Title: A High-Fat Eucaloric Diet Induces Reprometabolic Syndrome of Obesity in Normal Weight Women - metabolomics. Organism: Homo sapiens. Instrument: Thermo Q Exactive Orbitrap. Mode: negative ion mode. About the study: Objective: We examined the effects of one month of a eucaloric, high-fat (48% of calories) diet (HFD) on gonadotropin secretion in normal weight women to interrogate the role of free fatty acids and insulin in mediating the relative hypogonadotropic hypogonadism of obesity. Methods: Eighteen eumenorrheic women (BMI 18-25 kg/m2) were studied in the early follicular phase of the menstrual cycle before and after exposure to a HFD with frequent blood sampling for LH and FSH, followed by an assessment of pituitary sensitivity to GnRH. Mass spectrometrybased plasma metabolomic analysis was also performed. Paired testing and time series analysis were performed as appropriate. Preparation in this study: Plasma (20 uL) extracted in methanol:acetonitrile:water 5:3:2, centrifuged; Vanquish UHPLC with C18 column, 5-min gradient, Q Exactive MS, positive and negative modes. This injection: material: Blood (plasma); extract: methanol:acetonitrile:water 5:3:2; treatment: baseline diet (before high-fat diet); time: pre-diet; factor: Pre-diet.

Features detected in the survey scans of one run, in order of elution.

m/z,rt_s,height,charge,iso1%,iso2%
77.968,44,1.5e4,-,-,-
166.957,44,1.2e4,-,-,-
184.967,44,1.2e4,-,-,-
95.979,44,2.0e5,-,-,-
96.976,44,1.2e5,-,-,-
217.854,44,3.2e4,-,-,-
152.970,44,2.5e4,-,-,-
118.950,44,2.4e4,-,-,-
316.890,44,2.2e4,-,-,-
134.959,44,2.1e4,-,-,-
155.058,44,2.0e4,-,-,-
92.973,44,1.8e4,-,-,-
127.977,44,1.6e4,-,-,-
138.970,44,1.3e4,-,-,-
200.858,45,1.5e4,-,-,-
195.905,45,2.0e5,-,-,-
196.902,45,4.2e4,-,-,-
192.911,46,6.4e4,-,-,-
196.910,48,1.7e4,-,-,-
167.107,48,1.6e4,-,-,-
132.922,48,1.8e5,-,-,-
174.946,48,1.2e5,-,-,-
168.077,48,1.1e5,-,-,-
156.894,48,1.1e5,-,-,-
294.831,48,4.5e4,-,-,-
168.910,48,2.6e4,-,-,-
295.831,48,1.7e4,-,-,-
211.097,48,1.5e4,-,-,-
186.876,48,1.2e4,-,-,-
210.901,49,1.6e4,-,-,-
188.971,49,1.5e4,-,-,-
147.040,49,1.2e4,-,-,-
238.025,49,1.2e4,-,-,-
208.961,49,2.3e4,-,-,-
212.090,49,1.7e4,-,-,-
80.000,49,1.5e4,-,-,-
130.094,49,1.2e4,-,-,-
226.075,50,4.2e4,-,-,-
170.079,50,3.1e4,-,-,-
210.921,50,2.9e4,-,-,-
